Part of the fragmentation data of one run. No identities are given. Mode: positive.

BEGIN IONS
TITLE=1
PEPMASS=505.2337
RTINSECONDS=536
84.9600 7
247.0853 2
249.0598 1
249.0920 40
267.1025 7
294.1568 2
295.0965 100
306.1894 1
313.0938 3
313.1139 5
459.2237 6
505.2280 11
END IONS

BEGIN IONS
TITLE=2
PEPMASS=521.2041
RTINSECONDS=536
123.9872 6
125.9974 2
166.9903 3
169.0022 9
181.0072 4
195.0189 14
208.0454 2
211.1346 6
223.0051 4
249.0271 3
263.0477 15
265.0174 8
265.0655 7
267.0778 43
285.0756 4
311.0173 6
311.0681 100
329.0613 3
329.0806 5
334.1248 8
473.1717 10
473.6653 8
475.1515 3
475.1904 81
480.2255 3
493.2103 7
493.2282 4
521.2059 20
END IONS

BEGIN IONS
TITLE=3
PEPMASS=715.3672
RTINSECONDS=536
84.9615 1
249.0908 13
267.0969 3
294.1696 3
295.0124 3
295.0960 100
313.1087 7
459.2279 5
477.2133 2
505.2267 84
523.2443 1
END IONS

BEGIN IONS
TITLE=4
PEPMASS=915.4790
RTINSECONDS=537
249.0921 7
267.0962 2
285.0680 19
303.0737 3
459.2264 20
477.2260 4
477.2522 1
495.0267 1
495.2009 100
513.2006 2
513.2197 2
513.2309 4
669.3708 1
705.1928 1
705.3415 82
END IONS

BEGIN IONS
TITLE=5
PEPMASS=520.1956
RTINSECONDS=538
120.0815 5
148.0692 12
167.1342 19
211.1471 28
225.9984 15
240.0122 15
253.9998 15
264.0545 31
266.0764 71
267.0112 51
267.0707 24
309.0805 25
310.0704 51
310.0825 9
418.1291 74
474.1848 79
474.2098 100
END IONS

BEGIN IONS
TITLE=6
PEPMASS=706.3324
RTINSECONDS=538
249.0921 30
250.0773 7
250.0875 40
267.0916 21
285.0619 74
286.0755 21
303.0747 15
460.0659 9
460.2082 9
460.2239 56
495.2091 23
495.2292 5
496.1951 84
496.2195 100
END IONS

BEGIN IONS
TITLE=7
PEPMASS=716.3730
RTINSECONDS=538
84.9639 2
249.0936 11
250.0870 4
267.1111 3
268.1038 3
294.1573 8
295.0973 100
296.0985 42
313.1127 9
314.1048 3
459.2248 3
460.2452 5
505.2319 62
506.0251 2
506.2361 95
END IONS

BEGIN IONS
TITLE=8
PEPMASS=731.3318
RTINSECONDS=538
169.0090 1
233.1249 3
263.0625 3
265.0714 12
267.0777 27
282.9757 3
311.0694 72
473.1783 3
474.9949 6
475.0687 2
475.1771 17
475.2097 100
493.1915 8
493.2145 14
521.1646 20
521.2036 97
521.2227 38
521.2783 17
END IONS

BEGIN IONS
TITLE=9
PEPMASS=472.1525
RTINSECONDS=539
169.0242 8
174.9824 10
195.0206 10
209.0085 31
263.0289 8
265.0597 33
265.0774 5
283.0732 61
295.1032 11
385.1226 100
431.1241 23
472.1538 3
END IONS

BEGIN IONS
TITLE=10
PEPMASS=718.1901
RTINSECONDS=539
297.0556 6
297.0721 4
298.0819 4
508.2368 2
555.1592 21
718.1901 100
END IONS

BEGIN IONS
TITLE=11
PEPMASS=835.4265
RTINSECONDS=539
177.0190 6
205.0162 9
249.0877 17
267.1015 3
369.1397 12
369.1615 23
397.1331 9
397.1454 7
397.1534 3
415.0840 7
415.1533 100
625.2916 28
835.4182 5
END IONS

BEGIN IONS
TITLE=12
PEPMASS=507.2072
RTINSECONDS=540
70.0663 2
98.9762 4
120.0804 5
130.9995 39
159.0164 14
160.9885 3
177.0049 10
177.0279 6
187.0067 5
187.0198 3
205.0191 10
249.0820 6
249.0939 11
251.0473 2
251.0553 6
251.0626 12
251.1040 8
279.0538 100
295.1045 35
297.0192 8
297.0630 84
297.0811 30
297.1152 6
327.1269 9
369.1713 9
415.1548 22
489.1673 3
507.2104 27
END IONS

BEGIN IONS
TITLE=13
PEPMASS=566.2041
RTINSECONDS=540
112.9504 6
207.9906 9
208.9963 8
210.0039 13
223.0139 7
226.0010 8
239.0333 7
250.0328 7
253.9959 86
264.0603 16
265.0548 6
267.0010 10
267.0720 7
283.0714 45
295.0937 17
296.0858 8
310.0610 20
310.0761 10
311.0607 11
326.0814 12
355.1210 13
356.0695 100
418.1335 11
431.1371 16
474.1877 40
476.2012 19
506.2517 7
520.1929 84
END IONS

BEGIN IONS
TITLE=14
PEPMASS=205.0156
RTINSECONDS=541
56.9665 5
56.9712 22
57.0728 7
65.0437 4
67.0583 6
71.0880 2
77.0448 10
81.0382 4
81.0725 16
87.0464 60
93.0352 7
93.0687 23
97.0241 5
105.0747 5
107.0855 10
121.0376 21
128.0622 5
149.0235 12
149.0329 12
159.0129 100
177.0184 3
END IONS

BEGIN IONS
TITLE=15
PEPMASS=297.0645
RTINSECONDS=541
56.9687 4
73.0487 10
82.9820 5
112.9845 4
131.0023 24
159.0145 39
162.9664 3
163.0321 3
164.9968 3
176.9818 4
177.0196 11
178.9967 7
179.0109 4
190.9959 20
191.0082 12
191.0268 5
192.9823 5
202.9985 8
205.0175 16
207.0262 4
207.0381 12
248.9911 56
250.9702 5
251.0606 6
265.0198 57
279.0477 7
279.0703 3
281.0504 100
END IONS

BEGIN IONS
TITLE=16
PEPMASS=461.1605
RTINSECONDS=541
70.0689 5
159.0117 99
177.0110 9
177.0225 34
183.0893 70
186.9942 4
187.0044 13
205.0051 8
205.0166 41
249.0913 100
251.0259 27
267.1018 5
295.0912 19
314.1739 6
369.1460 50
397.1220 25
397.1497 47
415.1591 13
415.1735 13
END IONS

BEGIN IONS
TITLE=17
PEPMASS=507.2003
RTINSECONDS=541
130.9977 24
131.0082 10
159.0077 15
177.0240 4
187.0044 18
205.0272 13
251.0623 59
279.0316 15
279.0542 100
279.0827 5
297.0624 64
297.0764 31
354.1097 17
END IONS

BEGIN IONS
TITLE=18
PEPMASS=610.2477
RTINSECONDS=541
70.0657 13
73.0483 5
91.0504 9
136.0751 27
147.0517 3
173.0904 100
211.1409 2
221.0829 18
233.1303 1
247.1089 16
250.9759 4
261.1079 1
266.9955 29
281.0428 11
281.0592 6
326.9744 14
336.1487 3
336.1565 18
355.0628 54
384.9431 2
400.9875 16
410.1636 2
415.0326 3
438.1569 3
592.2219 14
610.2519 57
END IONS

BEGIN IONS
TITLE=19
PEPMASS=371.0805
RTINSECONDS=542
73.0486 37
111.0488 2
129.0545 6
133.0126 6
147.0632 4
159.0123 36
177.0181 11
178.9644 6
190.9968 5
195.0286 4
205.0207 13
206.9924 4
207.0301 5
222.9339 5
248.9870 17
250.9681 46
252.9486 3
265.0247 12
266.1547 4
266.9989 100
268.9845 3
281.0389 7
281.0548 13
285.0124 3
339.0287 5
353.0730 3
355.0695 53
371.0834 9
END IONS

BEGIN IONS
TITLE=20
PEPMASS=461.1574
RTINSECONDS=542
70.0641 5
159.0120 76
177.0218 51
183.0917 100
187.0108 47
205.0078 30
205.0205 67
211.0296 17
249.0880 89
251.0205 5
369.1517 51
397.1458 56
415.1413 42
415.1616 91
END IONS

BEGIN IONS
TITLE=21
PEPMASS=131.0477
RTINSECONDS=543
55.9360 11
55.9391 5
56.9687 10
71.9313 34
71.9521 9
72.9386 100
77.0380 6
77.0467 3
89.9439 8
90.9031 13
91.0583 5
103.0497 5
103.0582 5
END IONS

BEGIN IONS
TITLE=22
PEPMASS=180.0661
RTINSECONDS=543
55.0619 80
77.0429 24
152.0619 100
END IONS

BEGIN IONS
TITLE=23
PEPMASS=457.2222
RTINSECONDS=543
86.1000 74
120.0881 46
184.0996 43
211.1420 15
247.1262 33
247.1418 100
END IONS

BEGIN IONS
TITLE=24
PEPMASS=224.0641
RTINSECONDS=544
73.0488 6
74.0485 3
115.0071 4
117.0225 3
118.9220 4
119.9976 9
122.0672 4
133.0148 3
133.9205 9
134.0125 5
137.9658 6
147.0122 4
149.9550 4
160.0165 2
161.9531 16
162.9676 4
163.9707 19
164.9889 3
165.9823 4
165.9904 3
176.9825 4
188.0728 4
190.0235 4
190.9962 10
192.0020 54
207.0369 8
208.0326 100
210.0180 11
END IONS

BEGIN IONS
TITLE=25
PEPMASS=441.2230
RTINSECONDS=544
69.0722 17
70.0712 5
86.0951 17
86.1012 39
132.0802 37
194.1146 45
248.1536 19
291.1569 41
291.1773 100
423.1947 17
END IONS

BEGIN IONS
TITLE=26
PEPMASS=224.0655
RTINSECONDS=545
56.9679 12
73.0516 6
74.0527 6
76.0331 3
96.9386 7
112.9344 5
118.0160 5
118.9931 3
119.9989 10
133.0118 7
139.9920 4
141.9348 6
160.9514 9
161.9508 10
162.9755 3
163.9436 4
165.0323 7
165.9881 16
175.9827 6
180.0858 3
181.9732 6
190.0247 5
191.0021 19
192.0020 99
207.0271 3
207.0334 14
208.0315 100
208.0515 7
END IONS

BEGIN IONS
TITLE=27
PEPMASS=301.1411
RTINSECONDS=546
90.9765 3
159.0101 13
167.0663 27
177.0203 5
207.0910 5
211.0886 51
252.9830 6
283.1086 29
301.1443 100
END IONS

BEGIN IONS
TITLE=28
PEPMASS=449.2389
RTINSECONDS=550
86.0948 10
91.0565 5
116.0675 26
136.0757 100
143.1090 6
143.1212 17
171.1070 21
209.0299 8
279.1339 86
343.0186 20
413.2288 11
431.2215 22
END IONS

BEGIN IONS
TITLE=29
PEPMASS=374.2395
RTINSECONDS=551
55.0568 5
70.0694 13
72.0822 16
86.0962 5
98.0980 1
115.0401 9
133.0495 5
144.1024 41
158.0879 5
186.1245 37
211.1466 9
212.1417 8
213.1353 14
251.9682 7
252.9650 12
267.9974 7
268.9956 8
269.9993 11
310.1792 4
310.1991 4
312.2045 11
315.0737 2
320.1723 9
358.0583 8
358.0816 4
374.2396 100
END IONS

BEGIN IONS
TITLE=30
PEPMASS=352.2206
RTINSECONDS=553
57.0745 3
94.0632 1
120.0801 8
140.0591 3
140.0705 9
154.0859 15
200.0699 2
239.1363 100
253.1560 2
282.1598 19
331.0238 5
END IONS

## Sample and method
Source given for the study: vinegar
MS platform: Agilent 5977B,  TripleTOF5600
Material: commercial vinegar
Data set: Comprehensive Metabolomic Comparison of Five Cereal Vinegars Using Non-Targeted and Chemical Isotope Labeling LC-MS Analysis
